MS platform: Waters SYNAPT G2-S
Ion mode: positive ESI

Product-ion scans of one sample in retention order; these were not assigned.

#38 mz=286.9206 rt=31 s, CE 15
Strong (> 20 %)	209.8702; 210.8690; 227.8850; 245.8953
Medium (5–20 %)	113.9036; 132.9064; 142.8629; 146.9294; 169.9131; 180.9188; 192.9140; 208.8641; 210.8742; 228.8825; 228.8896; 229.8697; 257.1399; 264.7823

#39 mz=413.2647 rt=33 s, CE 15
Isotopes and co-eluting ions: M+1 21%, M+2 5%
Strong (> 20 %)	155.1098; 165.9130; 212.9362; 215.2283; 232.8668; 248.8284; 248.8483; 249.8384; 256.8481; 261.1197; 264.8001; 298.7997; 306.8590; 318.8180; 328.8096; 336.7631; 339.8290; 413.2642

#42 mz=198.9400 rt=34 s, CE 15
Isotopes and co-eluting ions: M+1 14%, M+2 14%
Strong (> 20 %)	102.9489; 108.9579; 108.9623; 112.8984; 112.9220; 140.9156; 150.0460; 154.9687
Medium (5–20 %)	100.9781; 101.9542; 109.9613; 116.9750; 126.9743; 142.9487; 154.0496; 158.9297; 172.9796; 196.8745

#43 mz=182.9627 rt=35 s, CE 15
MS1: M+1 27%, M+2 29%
Strong (> 20 %)	105.9820; 126.9702; 132.1738; 135.9825; 144.9476; 144.9903; 154.9041; 158.9265; 169.0996
Medium (5–20 %)	135.9883

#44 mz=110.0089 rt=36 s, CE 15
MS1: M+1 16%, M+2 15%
Strong (> 20 %)	110.0609

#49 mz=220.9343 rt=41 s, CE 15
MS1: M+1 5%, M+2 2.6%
Strong (> 20 %)	162.9699; 164.9285; 208.1051
Medium (5–20 %)	112.8951; 124.0862; 164.9347

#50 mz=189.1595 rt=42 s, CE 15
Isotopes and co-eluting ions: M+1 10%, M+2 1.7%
Strong (> 20 %)	118.0869

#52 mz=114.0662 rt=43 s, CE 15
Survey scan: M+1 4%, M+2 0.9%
Strong (> 20 %)	114.0661
Medium (5–20 %)	100.9730; 101.0287; 101.8793; 103.0602; 103.1408; 103.9753; 104.9123; 104.9176; 104.9324; 105.0107; 107.0428
Weak (≤ 5 %)	101.9803; 102.0855; 106.0886; 108.0156; 108.0701; 110.8742

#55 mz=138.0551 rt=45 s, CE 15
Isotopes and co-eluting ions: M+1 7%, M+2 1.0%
Strong (> 20 %)	138.0547
Medium (5–20 %)	123.0553

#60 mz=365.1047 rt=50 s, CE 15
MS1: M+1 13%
Strong (> 20 %)	109.0766; 110.0696; 116.0700; 131.0482; 132.0445; 140.0156; 142.0326; 150.0548; 156.0768; 173.0920; 191.0771; 192.0986; 192.1046; 227.0126; 236.0588; 236.0674; 243.0432; 249.0487

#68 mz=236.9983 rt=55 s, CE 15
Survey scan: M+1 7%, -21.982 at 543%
Strong (> 20 %)	103.9479; 105.0429; 110.0347; 118.0317; 119.0358; 126.0562; 126.0919; 147.0041; 147.0625; 150.0540; 150.1047; 151.0893; 166.0596; 170.9063; 178.9210; 182.9215; 201.1252; 235.1768

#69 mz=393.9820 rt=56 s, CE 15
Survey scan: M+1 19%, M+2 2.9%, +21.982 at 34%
Strong (> 20 %)	111.9633; 114.9486; 116.9253; 131.9489; 145.9668; 155.9501; 201.9561
Medium (5–20 %)	113.9402; 154.9693; 173.9571; 184.0963; 201.0078; 202.9496; 223.8204; 263.0638; 264.9710; 265.9557; 335.8578

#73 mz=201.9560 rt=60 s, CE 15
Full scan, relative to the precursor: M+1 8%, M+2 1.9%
Strong (> 20 %)	101.0950; 107.0850; 109.0261; 128.1604; 129.0681; 130.0609; 130.0660; 132.0817; 144.0120; 144.1012; 156.0509; 161.0323; 164.9859; 171.1164; 179.2238; 188.0017; 195.0328; 196.0961

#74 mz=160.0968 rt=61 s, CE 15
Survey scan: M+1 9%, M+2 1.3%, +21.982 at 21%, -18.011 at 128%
Strong (> 20 %)	129.0651; 133.0835; 142.0850; 160.0952
Medium (5–20 %)	114.0962; 116.0585; 135.0650

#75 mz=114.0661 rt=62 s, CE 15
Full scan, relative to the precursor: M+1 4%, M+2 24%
Strong (> 20 %)	114.0670

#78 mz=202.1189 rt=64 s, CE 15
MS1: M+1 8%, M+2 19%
Strong (> 20 %)	110.0716; 114.0536; 115.0399; 125.9102; 130.0652; 132.0001; 144.0104; 144.0828; 156.0838; 158.1271; 159.0877; 161.1673; 176.0227

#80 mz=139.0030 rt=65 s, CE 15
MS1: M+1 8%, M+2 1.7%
Strong (> 20 %)	135.0321; 138.9999

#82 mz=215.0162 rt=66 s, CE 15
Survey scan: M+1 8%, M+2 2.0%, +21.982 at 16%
Strong (> 20 %)	108.0946; 118.0685; 119.0501; 122.0601; 122.9950; 123.0905; 125.0546; 129.1024; 132.9042; 136.9306; 142.0777; 158.8012; 159.0878; 168.0794; 189.9057; 200.1099; 208.0879; 208.2666

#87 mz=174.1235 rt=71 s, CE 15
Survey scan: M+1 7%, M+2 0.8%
Strong (> 20 %)	103.0558; 104.0704; 115.1173; 123.8368; 126.9534; 140.8389; 141.8642; 141.9324; 143.0678; 146.8833; 148.0758; 149.8473; 150.9715; 165.9160; 174.1227
Medium (5–20 %)	105.8460; 129.0691; 163.9439

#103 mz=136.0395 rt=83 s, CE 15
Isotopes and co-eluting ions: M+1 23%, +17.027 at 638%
Strong (> 20 %)	122.0264; 136.0421

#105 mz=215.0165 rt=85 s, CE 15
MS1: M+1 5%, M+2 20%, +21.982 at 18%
Strong (> 20 %)	118.9214; 125.0715; 136.9332; 142.0272; 150.0406; 150.0621; 155.9744; 158.0938; 180.1543; 189.1235

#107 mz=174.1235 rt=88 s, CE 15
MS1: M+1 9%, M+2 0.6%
Strong (> 20 %)	104.0499; 104.0669; 125.0707; 126.9697; 128.0635; 128.0714; 130.0651; 131.0839; 136.9534; 138.0430; 142.0647; 143.0827; 150.8421; 152.8246; 153.0945; 171.9679; 174.1207; 174.1247

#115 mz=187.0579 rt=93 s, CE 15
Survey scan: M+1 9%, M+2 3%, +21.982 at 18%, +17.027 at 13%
Strong (> 20 %)	104.0546; 109.0506; 129.0680; 149.9984; 165.9920; 172.9801

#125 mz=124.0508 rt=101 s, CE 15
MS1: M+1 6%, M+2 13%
Strong (> 20 %)	100.2427

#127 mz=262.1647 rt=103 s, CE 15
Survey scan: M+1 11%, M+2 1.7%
Strong (> 20 %)	144.1010; 262.1634
Medium (5–20 %)	125.9358; 129.0670; 129.0774; 133.1017; 133.9126; 148.9894; 155.0150; 156.0343; 163.9558; 185.2035; 190.9458; 221.9823; 223.1743; 228.0125; 252.1204; 253.2660

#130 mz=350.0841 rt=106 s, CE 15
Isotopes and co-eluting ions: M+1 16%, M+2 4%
Strong (> 20 %)	107.0873; 108.0576; 124.9885; 134.0268; 136.0616; 142.0308; 154.0647; 160.9917; 182.0626; 190.0163; 200.9706; 203.9955; 204.9827; 204.9985; 218.1920; 242.1221; 249.0210; 314.0042

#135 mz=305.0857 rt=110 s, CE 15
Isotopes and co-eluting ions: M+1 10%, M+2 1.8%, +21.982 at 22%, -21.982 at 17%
Strong (> 20 %)	109.0656; 121.9915; 127.0399; 147.0761; 164.9685; 166.0899; 176.0172; 176.0405; 176.0457; 181.0240; 188.0833; 189.0899; 197.0646; 206.9973; 207.0634; 219.0182; 224.9494; 234.0837

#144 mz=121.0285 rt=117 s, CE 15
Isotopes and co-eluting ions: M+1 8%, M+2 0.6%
Strong (> 20 %)	121.0275
Medium (5–20 %)	107.5986

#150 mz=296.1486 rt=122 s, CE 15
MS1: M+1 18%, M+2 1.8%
Strong (> 20 %)	106.0370; 117.0554; 119.0453; 136.0617; 137.0584; 142.0385; 144.0986; 155.0710; 170.9741; 175.0647; 175.1241; 176.1095; 176.9836; 190.0797; 203.1073; 211.0877; 235.1169; 277.1537

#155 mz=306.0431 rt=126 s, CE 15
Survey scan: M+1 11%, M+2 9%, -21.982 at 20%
Strong (> 20 %)	124.0195; 130.0277; 130.0648; 140.0764; 159.0132; 166.0623; 169.0497; 174.0390; 176.0122; 183.0697; 185.0679; 209.8727; 211.1064; 217.1361; 238.9673; 243.1120; 244.0721; 259.1528

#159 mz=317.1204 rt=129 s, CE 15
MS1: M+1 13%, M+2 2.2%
Strong (> 20 %)	317.1207
Weak (≤ 5 %)	105.0721; 115.0513; 121.0678; 123.0274; 138.0428; 149.1010; 162.0557; 171.9848; 193.9634; 193.9692; 194.9758; 195.0904; 201.1147; 203.0523; 227.0627; 258.1316; 275.1534

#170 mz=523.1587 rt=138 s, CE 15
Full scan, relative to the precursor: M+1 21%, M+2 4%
Strong (> 20 %)	150.0378; 152.0313; 172.9968; 178.0293; 178.0342; 179.0338; 179.0387; 180.0287; 194.0190; 208.9998; 220.0977; 222.1030; 243.0792; 271.0596; 315.0768; 346.1243; 413.4737; 523.1641

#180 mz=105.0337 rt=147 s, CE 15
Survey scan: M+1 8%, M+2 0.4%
Strong (> 20 %)	105.0331

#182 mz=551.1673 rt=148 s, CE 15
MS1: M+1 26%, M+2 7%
Strong (> 20 %)	150.0375; 178.0322; 375.1363
Medium (5–20 %)	179.0352; 330.0791; 376.1400
Weak (≤ 5 %)	109.0106; 151.0409; 180.0285; 223.0908; 331.0862; 377.1336

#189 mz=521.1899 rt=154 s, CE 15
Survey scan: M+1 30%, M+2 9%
Strong (> 20 %)	345.1506
Medium (5–20 %)	346.1537; 346.1606
Weak (≤ 5 %)	188.9911; 191.0663; 203.0428; 205.0190; 251.1203; 256.0711; 260.1059; 316.0933; 325.2289; 326.1387; 330.1073; 347.0819; 366.2092; 399.2718; 521.1896

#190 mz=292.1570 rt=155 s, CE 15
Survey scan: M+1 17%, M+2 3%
Strong (> 20 %)	101.0250; 103.0578; 117.0577; 120.0791; 123.0447; 126.0145; 126.9754; 129.0204; 131.0500; 133.0344; 143.0835; 151.0401; 161.0093; 165.0824; 185.0251; 192.9288; 208.9478; 277.0634

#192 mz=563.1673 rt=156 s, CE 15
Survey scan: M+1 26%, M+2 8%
Strong (> 20 %)	150.0374; 178.0322
Medium (5–20 %)	109.0106; 179.0350; 207.0592; 296.0733; 387.1362; 563.1675
Weak (≤ 5 %)	151.0404; 180.0283; 191.0393; 192.0473; 209.0739; 297.0765; 298.0891; 356.0954; 388.1396; 472.1054

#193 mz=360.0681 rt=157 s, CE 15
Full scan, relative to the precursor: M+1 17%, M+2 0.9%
Strong (> 20 %)	109.0090; 150.0365; 178.0326; 182.0986; 185.1118; 199.0849; 199.1234; 213.1028; 227.1186; 228.0873; 255.1140; 273.1227; 273.1281; 301.1153
Medium (5–20 %)	170.0814; 186.1148; 230.1182; 283.1099

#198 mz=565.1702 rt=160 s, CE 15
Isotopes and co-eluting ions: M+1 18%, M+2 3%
Strong (> 20 %)	150.0374; 178.0321; 179.0353; 180.0283; 389.1504; 565.1685
Medium (5–20 %)	151.0403; 152.0327; 296.0738; 297.0758; 388.1393; 390.1559
Weak (≤ 5 %)	109.0105; 207.0589; 298.0699; 298.0869; 299.0926; 533.1294

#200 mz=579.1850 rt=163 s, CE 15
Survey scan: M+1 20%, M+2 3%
Strong (> 20 %)	150.0374; 178.0321; 179.0352; 180.0279; 579.1855
Medium (5–20 %)	109.0101; 151.0398; 152.0333; 181.0314; 296.0731; 297.0768; 401.1533; 402.1552; 403.1465; 403.1592; 533.1287
Weak (≤ 5 %)	123.0439; 534.1334

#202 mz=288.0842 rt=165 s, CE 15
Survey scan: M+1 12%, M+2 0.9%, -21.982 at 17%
Strong (> 20 %)	117.0672; 125.0862; 125.9170; 129.0669; 130.0666; 139.1146; 144.0898; 163.0381; 170.0600; 181.1395; 183.0121; 187.9559; 203.0696; 204.0993; 217.1972; 245.9298; 257.1599; 288.0840

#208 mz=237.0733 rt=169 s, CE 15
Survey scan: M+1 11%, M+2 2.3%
Strong (> 20 %)	105.0734; 107.0483; 112.9919; 130.0656; 132.9057; 136.9904; 139.9233; 144.0830; 149.0570; 151.1008; 151.9239; 174.0215; 178.1281; 179.0705; 188.0763; 192.0314; 209.7969; 237.0760

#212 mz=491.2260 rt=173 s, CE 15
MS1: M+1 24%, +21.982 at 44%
Strong (> 20 %)	163.0766; 181.0999; 185.0956; 193.1027; 197.0986; 209.0961; 237.1276; 247.1165; 261.1641; 265.1213; 291.1052; 294.1214; 321.1874; 349.1763; 361.1449; 367.1906; 373.1578; 395.1869

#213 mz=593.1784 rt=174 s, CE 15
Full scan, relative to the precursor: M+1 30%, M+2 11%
Strong (> 20 %)	150.0375; 178.0327
Medium (5–20 %)	109.0103; 179.0379; 532.1282; 593.1777
Weak (≤ 5 %)	148.0210; 152.0334; 157.9924; 179.0312; 296.0692; 297.0777; 313.0664; 315.0865; 417.1511; 472.1148; 532.1191; 533.1251

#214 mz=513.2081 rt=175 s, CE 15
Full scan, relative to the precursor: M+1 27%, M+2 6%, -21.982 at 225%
Strong (> 20 %)	104.9481; 153.0175; 171.0757; 173.9731; 181.0641; 220.0830; 220.9862; 246.0226; 262.2034; 290.1390; 309.1706; 323.0925; 328.1682; 356.1056; 365.9499; 374.1432; 377.1398; 513.2092

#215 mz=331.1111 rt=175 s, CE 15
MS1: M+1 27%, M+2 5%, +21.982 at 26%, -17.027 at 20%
Strong (> 20 %)	123.0087; 129.0658; 130.0568; 142.0780; 144.0183; 157.9915; 174.0706; 175.1105; 176.9622; 192.0553; 194.9747; 203.9761; 210.0715; 218.0130; 219.0667; 235.0280; 286.1530; 299.0198

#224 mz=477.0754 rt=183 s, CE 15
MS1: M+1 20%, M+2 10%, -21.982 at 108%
Strong (> 20 %)	178.0332; 397.1169
Medium (5–20 %)	117.0341; 150.0366; 150.0432; 153.0190; 160.0530; 177.0560; 194.8840; 196.0241; 203.0651; 203.0708; 209.0857; 225.0799; 261.0687; 303.0882; 304.0842; 398.1271

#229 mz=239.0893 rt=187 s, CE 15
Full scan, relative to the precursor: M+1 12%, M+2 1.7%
Strong (> 20 %)	124.9890; 125.0448; 126.0635; 132.9043; 133.1044; 136.9307; 141.0691; 142.0750; 142.0804; 148.0206; 149.0945; 149.9068; 150.1012; 153.9152; 175.1122; 194.0985; 197.0992; 209.0847

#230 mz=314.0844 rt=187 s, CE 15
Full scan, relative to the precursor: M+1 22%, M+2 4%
Strong (> 20 %)	109.0122; 150.0372; 151.0436; 178.0340
Medium (5–20 %)	108.0003; 127.1095; 128.1167; 144.1029; 179.0336; 180.0306; 180.0444; 199.0888; 209.8754; 210.0694; 222.0925; 230.8847; 231.8875; 232.0112

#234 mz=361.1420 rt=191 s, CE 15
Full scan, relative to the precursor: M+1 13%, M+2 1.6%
Strong (> 20 %)	109.0100; 132.0560; 133.0674; 138.0169; 145.0657; 150.0380; 163.0682; 171.8663; 171.9551; 178.0341; 187.9591; 209.0770; 236.9782; 245.0842; 302.0789; 361.1408
Medium (5–20 %)	113.9573; 302.7820

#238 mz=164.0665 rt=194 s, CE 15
Strong (> 20 %)	105.0686; 110.0381; 120.0777; 123.0455; 126.9923; 129.0461; 130.0482; 136.0523; 152.0597; 162.0149
Medium (5–20 %)	136.0853; 140.1151

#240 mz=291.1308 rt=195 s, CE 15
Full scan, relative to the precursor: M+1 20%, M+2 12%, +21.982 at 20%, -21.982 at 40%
Strong (> 20 %)	112.9869; 117.0696; 132.9955; 135.0107; 143.0274; 148.0502; 148.9776; 154.0263; 176.9983; 187.0424; 189.0210; 190.1243; 191.0821; 192.8664; 206.0048; 207.0289; 207.0715; 241.0914

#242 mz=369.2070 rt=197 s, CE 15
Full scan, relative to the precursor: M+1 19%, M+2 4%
Strong (> 20 %)	369.2068
Medium (5–20 %)	162.9216; 280.8876
Weak (≤ 5 %)	109.0975; 115.0565; 121.0520; 147.9948; 167.0702; 175.9860; 230.1623; 240.2634; 248.9071; 252.1102; 254.8734; 279.0711; 332.8752; 342.0745; 365.7610

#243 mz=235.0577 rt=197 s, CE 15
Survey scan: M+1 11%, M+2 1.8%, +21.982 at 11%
Strong (> 20 %)	115.0569; 117.0417; 117.0718; 120.0817; 132.9032; 133.9116; 134.9594; 136.9355; 149.9070; 150.0942; 150.9055; 150.9149; 152.1118; 167.0830; 172.9136; 195.0785; 203.0586; 224.9952

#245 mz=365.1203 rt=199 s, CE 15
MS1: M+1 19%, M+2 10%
Strong (> 20 %)	100.1152; 106.0392; 117.9960; 121.0641; 131.0866; 132.0793; 151.9933; 164.0437; 172.0069; 172.0754; 191.1015; 223.0681; 263.0215; 283.1053; 307.7960; 307.8612; 309.1124; 322.1462

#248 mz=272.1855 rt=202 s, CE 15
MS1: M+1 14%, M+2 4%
Strong (> 20 %)	103.0514; 112.0855; 144.1021; 144.1060; 145.1000; 150.9150; 153.0189; 167.0780; 177.1635; 182.0880; 195.0414; 196.1128; 199.0395; 202.9003; 212.0157; 212.0345; 213.1118; 219.0673

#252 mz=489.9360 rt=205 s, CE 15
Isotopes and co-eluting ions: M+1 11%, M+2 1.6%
Strong (> 20 %)	489.9356
Medium (5–20 %)	289.9435
Weak (≤ 5 %)	100.1116; 101.1149; 121.0645; 145.0292; 162.0328; 195.9190; 200.0873; 232.1151; 246.9250; 263.9262; 272.9419; 290.9489; 319.0433; 329.1649; 416.8489; 436.1064

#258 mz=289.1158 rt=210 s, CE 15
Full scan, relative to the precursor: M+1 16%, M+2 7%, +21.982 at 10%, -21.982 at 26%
Strong (> 20 %)	121.0500; 131.0492; 133.9854; 134.8913; 136.9664; 145.1079; 156.9964; 161.0621; 161.9775; 170.0573; 175.9905; 191.9911; 203.0676; 204.0733; 212.8693; 219.0350; 231.0819; 266.9688

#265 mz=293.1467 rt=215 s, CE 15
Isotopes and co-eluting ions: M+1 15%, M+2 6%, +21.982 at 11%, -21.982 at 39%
Strong (> 20 %)	137.0584; 156.0683; 157.1037; 164.9294; 165.0574; 166.0767; 228.0810; 242.0939; 243.1007; 256.1108; 258.1227; 258.1291; 259.1372; 277.0611; 278.0740; 278.8564; 279.0826; 293.1471

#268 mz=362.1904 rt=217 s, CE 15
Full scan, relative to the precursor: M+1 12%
Strong (> 20 %)	362.1903
Medium (5–20 %)	102.9121; 115.0518; 129.0045; 160.1808; 164.0352; 172.1686; 177.0302; 182.0118; 182.0965; 191.0500; 201.0362; 213.8046; 220.0793; 333.1212; 340.4151; 353.0769; 358.1414
